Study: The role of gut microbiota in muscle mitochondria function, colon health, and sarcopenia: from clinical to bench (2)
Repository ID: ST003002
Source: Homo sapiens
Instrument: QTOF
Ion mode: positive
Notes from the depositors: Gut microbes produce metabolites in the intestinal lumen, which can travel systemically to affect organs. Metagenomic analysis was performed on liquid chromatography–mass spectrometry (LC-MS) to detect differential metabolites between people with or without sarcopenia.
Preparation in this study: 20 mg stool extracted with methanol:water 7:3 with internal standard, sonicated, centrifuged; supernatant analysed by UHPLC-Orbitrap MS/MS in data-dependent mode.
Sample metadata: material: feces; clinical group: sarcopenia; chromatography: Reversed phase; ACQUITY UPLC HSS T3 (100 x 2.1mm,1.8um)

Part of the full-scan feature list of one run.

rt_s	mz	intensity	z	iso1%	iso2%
83	187.2	3.6e3	-	-	-
85	187.2	2.1e3	1	15	-
85	922.0	1.9e5	1	11	-
86	137.0	5.7e4	1	3	-
86	160.1	4.2e3	-	-	-
86	275.1	3.0e3	1	12	-
86	217.2	2.2e3	-	-	-
89	434.2	1.1e5	1	13	5
90	99.0	5.4e4	-	-	-
90	152.1	1.9e4	1	5	-
92	190.9	2.5e3	-	-	-
94	245.2	2.0e3	-	-	-
94	124.0	3.1e3	-	-	-
96	387.1	5.7e3	1	12	-
96	178.1	2.3e4	1	7	18
97	140.0	7.0e3	-	-	-
98	199.2	2.7e3	1	13	-
99	922.0	1.9e5	-	-	-
99	114.9	9.4e3	1	4	-
100	99.0	6.0e4	-	-	-
100	174.0	1.4e4	-	-	-
100	157.0	4.3e3	-	-	-
100	72.9	4.2e3	-	-	-
100	215.0	3.3e3	-	-	-
100	156.0	5.5e3	-	-	-
101	173.0	2.2e3	-	-	-
101	136.1	1.8e4	1	5	-
101	203.1	2.1e3	-	-	-
102	150.1	3.4e3	1	11	-
102	268.1	1.3e5	1	6	1
103	203.1	2.4e3	-	-	-
103	136.1	1.9e4	1	5	-
103	173.2	5.4e3	-	-	-
103	153.0	2.1e3	-	-	-
104	171.0	5.0e3	1	6	-
104	246.0	2.1e3	-	-	-
104	262.1	2.1e3	-	-	-
104	452.2	3.2e3	1	20	-
104	457.1	2.3e3	1	20	-
104	189.1	2.1e3	-	-	-
106	255.1	3.2e3	1	11	-
106	245.1	2.2e3	-	-	-
106	99.0	5.8e4	-	-	-
107	173.2	6.2e4	1	5	-
107	252.1	2.6e4	1	8	2
107	86.1	5.7e3	1	6	6
107	159.0	4.0e3	-	-	-
107	156.1	2.3e3	-	-	-
108	166.1	1.2e5	1	5	-
108	264.1	3.9e3	-	-	-
109	120.1	1.6e5	1	5	-
109	103.1	1.2e4	-	-	-
109	131.0	4.3e3	-	-	-
109	77.0	3.6e3	-	-	-
109	107.0	3.0e3	-	-	-
109	149.1	2.0e3	-	-	-
109	79.1	2.0e3	-	-	-
109	99.0	5.5e4	-	-	-
109	269.1	2.2e3	-	-	-
111	191.1	2.9e3	-	-	-
111	263.1	2.6e3	1	14	-
112	269.1	6.0e3	1	15	6
112	162.1	2.8e3	1	11	-
112	127.1	1.2e4	1	5	-
112	205.1	4.1e3	1	12	16
112	160.1	2.6e3	1	11	-
113	231.1	2.8e3	-	-	-
114	154.0	2.6e3	-	-	-
114	171.1	6.4e3	1	8	-
114	210.1	3.0e3	1	12	-
115	99.0	5.7e4	-	-	-
115	387.1	2.7e3	1	20	-
116	255.1	7.4e3	1	9	-
116	277.1	6.9e3	1	12	-
116	238.1	1.6e4	1	10	3
117	122.1	3.2e3	-	-	-
118	100.1	1.0e5	-	-	-
118	198.0	2.0e3	1	18	24
120	99.0	5.6e4	-	-	-
120	208.1	2.5e3	1	17	-
120	159.1	2.2e3	-	-	-
121	231.2	2.7e3	-	-	-
121	142.1	2.2e3	-	-	-
121	217.1	7.1e3	1	8	-
121	269.1	4.0e3	1	13	-
122	182.1	6.5e3	1	8	-
122	195.1	3.7e3	-	-	-
122	111.0	2.6e3	-	-	-
122	160.1	3.9e3	-	-	-
123	242.1	6.6e3	1	10	-
123	220.1	1.7e4	1	7	2
123	273.2	2.4e3	-	-	-
124	338.1	3.4e5	-	-	-
124	354.2	3.7e3	1	17	-
126	338.1	4.4e5	1	8	9
126	259.1	6.2e4	1	6	5
126	99.0	5.9e4	-	-	-
126	189.0	4.7e4	1	5	6
126	155.0	5.1e3	1	9	-
126	360.0	3.3e3	1	10	10
127	268.2	6.3e3	1	15	-
128	99.0	5.6e4	-	-	-
129	298.2	3.3e3	1	13	-
131	231.2	6.3e3	1	11	-
131	452.2	4.1e3	1	17	8
133	284.2	5.2e4	1	9	1
133	111.0	3.3e4	1	4	-
133	225.1	1.6e4	1	7	-
133	83.0	5.1e3	-	-	-
133	103.0	3.3e3	-	-	-
133	387.1	2.5e3	-	-	-
134	237.1	3.2e3	1	15	-
134	254.2	7.6e3	1	13	-
135	209.1	2.4e3	-	-	-
136	185.1	5.1e3	1	8	-
136	162.1	4.1e3	-	-	-
136	282.1	2.6e3	-	-	-
136	208.1	2.4e3	-	-	-
136	128.1	2.2e3	-	-	-
137	187.1	5.6e4	1	6	-
137	209.1	1.4e4	-	-	-
137	283.2	1.0e4	-	-	-
137	145.1	9.7e3	1	7	-
137	86.1	4.4e3	-	-	-
139	275.1	3.2e3	-	-	-
139	269.1	2.8e3	1	11	-
139	346.2	2.6e3	1	21	-
140	99.0	5.0e4	-	-	-
141	457.1	5.8e3	1	15	-
141	452.2	4.1e3	1	16	-
141	266.1	3.3e3	-	-	-
141	339.0	1.0e4	-	-	-
141	210.1	6.9e3	1	11	-
141	192.1	5.5e3	-	-	-
141	193.1	3.0e3	-	-	-
143	205.1	1.1e4	1	10	-
143	99.0	4.7e4	-	-	-
143	261.1	3.1e4	1	7	1
143	239.1	1.8e4	1	8	2
143	188.1	1.6e4	1	9	-
143	254.2	1.6e4	1	11	13
143	231.1	4.4e3	1	11	-
143	277.1	2.4e3	-	-	-
144	231.1	2.5e3	1	20	-
145	268.2	8.8e3	1	12	-
146	200.0	1.1e4	1	8	27
146	154.0	7.3e3	-	-	-
146	156.0	2.2e3	-	-	-
148	271.1	2.3e3	-	-	-
149	144.0	7.6e3	1	9	7
149	231.1	5.3e3	1	7	-
149	459.1	3.2e3	1	19	-
150	187.2	6.0e4	1	7	-
150	86.1	3.7e3	-	-	-
151	271.2	6.6e3	1	13	-
151	159.0	2.8e3	-	-	-
151	157.0	3.2e3	-	-	-
152	99.0	4.5e4	1	11	1
153	325.2	6.5e3	1	16	-
153	364.1	2.3e3	1	21	-
154	157.0	3.1e3	-	-	-
154	101.9	2.9e3	-	-	-
154	228.1	9.5e3	1	11	-
155	922.0	1.6e5	-	-	-
155	244.6	2.5e4	1	4	-
155	488.2	8.7e3	1	22	-
155	245.1	6.8e3	-	-	-
155	159.0	2.8e3	-	-	-
156	153.6	3.1e3	-	-	-
156	319.1	3.3e3	-	-	-
157	295.2	1.3e4	1	15	-
159	324.1	1.2e5	1	12	1
159	559.2	5.3e3	1	28	-
159	136.1	3.7e3	-	-	-
159	99.0	4.6e4	-	-	-
159	305.2	3.4e4	1	8	-
159	300.2	1.8e4	1	8	2
159	421.2	1.7e4	1	12	2
159	283.2	1.3e4	1	9	-
159	321.1	2.6e3	1	17	-
160	319.2	3.6e3	1	16	-
161	248.1	1.6e4	1	9	-
161	261.0	3.0e3	-	-	-
161	159.0	2.6e3	-	-	-
161	297.2	2.0e3	-	-	-
161	99.0	4.3e4	-	-	-
162	223.1	6.2e3	1	10	-
162	197.1	3.4e3	1	11	-
163	922.0	1.5e5	-	-	-
163	201.2	2.3e4	1	7	-
163	145.1	2.4e3	-	-	-
163	99.0	4.2e4	-	-	-
164	355.1	4.8e3	1	19	-
164	444.2	3.1e3	1	21	-
165	488.2	2.5e3	-	-	-
165	114.1	3.9e3	-	-	-
166	245.2	2.2e3	-	-	-
167	136.1	3.7e3	1	17	-
167	156.1	2.7e3	-	-	-
167	159.0	2.5e3	-	-	-
